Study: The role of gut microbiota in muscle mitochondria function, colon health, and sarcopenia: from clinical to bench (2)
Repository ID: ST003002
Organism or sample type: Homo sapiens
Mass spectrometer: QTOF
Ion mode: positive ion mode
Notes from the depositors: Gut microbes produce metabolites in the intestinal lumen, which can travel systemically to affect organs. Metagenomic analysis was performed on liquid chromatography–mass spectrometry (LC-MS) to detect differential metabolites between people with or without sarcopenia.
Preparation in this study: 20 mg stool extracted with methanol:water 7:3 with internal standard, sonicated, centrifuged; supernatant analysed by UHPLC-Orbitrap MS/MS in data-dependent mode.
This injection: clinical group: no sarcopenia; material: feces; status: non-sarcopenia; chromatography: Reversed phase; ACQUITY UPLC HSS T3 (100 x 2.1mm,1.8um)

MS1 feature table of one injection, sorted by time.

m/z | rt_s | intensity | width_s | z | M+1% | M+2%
330.156 | 365 | 5.3e2 | 3 | - | - | -
381.310 | 365 | 4.2e2 | 6 | - | - | -
448.342 | 365 | 3.0e2 | 8 | - | - | -
329.150 | 365 | 1.2e3 | 3 | - | - | -
253.180 | 365 | 2.8e2 | 3 | - | - | -
107.070 | 366 | 3.6e2 | 7 | - | - | -
240.987 | 366 | 3.4e2 | 6 | - | - | -
430.321 | 366 | 5.5e2 | 2 | - | - | -
267.196 | 366 | 3.9e2 | 9 | - | - | -
293.211 | 366 | 3.4e2 | 11 | - | - | -
325.200 | 367 | 4.0e2 | 7 | - | - | -
239.163 | 367 | 3.2e2 | 6 | - | - | -
241.179 | 367 | 5.2e2 | 35 | - | - | -
301.154 | 367 | 4.6e2 | 2 | - | - | -
542.288 | 367 | 4.4e2 | 2 | - | - | -
306.053 | 367 | 3.5e2 | 2 | - | - | -
321.243 | 368 | 1.3e3 | 3 | - | - | -
293.172 | 368 | 2.9e2 | 5 | - | - | -
386.276 | 370 | 3.5e2 | 5 | - | - | -
432.345 | 372 | 5.4e2 | 5 | - | - | -
385.113 | 372 | 4.6e2 | 4 | - | - | -
414.334 | 373 | 1.1e3 | 5 | 1 | 31 | -
287.134 | 373 | 4.2e2 | 4 | - | - | -
306.085 | 373 | 4.0e2 | 2 | - | - | -
130.159 | 373 | 3.3e2 | 12 | - | - | -
145.123 | 374 | 6.1e2 | 7 | - | - | -
454.315 | 374 | 3.2e2 | 2 | - | - | -
347.183 | 376 | 2.6e2 | 6 | - | - | -
182.050 | 376 | 1.1e3 | 3 | - | - | -
458.363 | 376 | 6.1e2 | 3 | - | - | -
360.237 | 376 | 3.2e2 | 4 | - | - | -
345.060 | 377 | 4.6e2 | 6 | - | - | -
555.309 | 379 | 4.0e2 | 2 | - | - | -
587.284 | 380 | 6.8e2 | 4 | - | - | -
207.158 | 380 | 2.4e2 | 4 | - | - | -
256.263 | 381 | 4.2e2 | 5 | - | - | -
107.070 | 382 | 3.0e2 | 7 | - | - | -
227.164 | 383 | 3.0e2 | 8 | - | - | -
430.366 | 383 | 8.1e2 | 4 | - | - | -
187.065 | 383 | 2.6e2 | 4 | - | - | -
